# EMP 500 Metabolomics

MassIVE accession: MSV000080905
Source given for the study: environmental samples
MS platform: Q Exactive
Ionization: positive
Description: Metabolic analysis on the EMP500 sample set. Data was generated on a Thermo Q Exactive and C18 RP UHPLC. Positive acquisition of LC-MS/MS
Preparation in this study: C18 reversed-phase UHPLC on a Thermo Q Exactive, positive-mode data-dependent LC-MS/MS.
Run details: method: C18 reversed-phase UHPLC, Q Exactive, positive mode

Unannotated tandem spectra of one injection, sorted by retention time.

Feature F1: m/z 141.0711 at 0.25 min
74.097	1.00
75.100	0.10
114.089	0.10
141.071	0.14

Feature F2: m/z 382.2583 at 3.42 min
79.054	0.51
81.070	0.69
91.054	0.45
93.070	0.58
95.085	0.57
105.070	0.58
107.086	0.44
109.065	0.41
117.070	0.40
119.085	0.52
121.065	0.43
129.070	0.57
131.085	0.71
133.101	0.52
143.085	0.43
145.101	0.77
157.101	0.47
159.117	0.58
169.101	0.46
171.117	0.56
173.096	0.44
183.117	0.45
187.112	0.42
199.111	0.42
213.128	0.48
243.174	0.40
279.173	0.49
297.184	1.00

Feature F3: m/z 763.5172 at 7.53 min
59.061	0.40
60.045	0.10
101.071	1.00
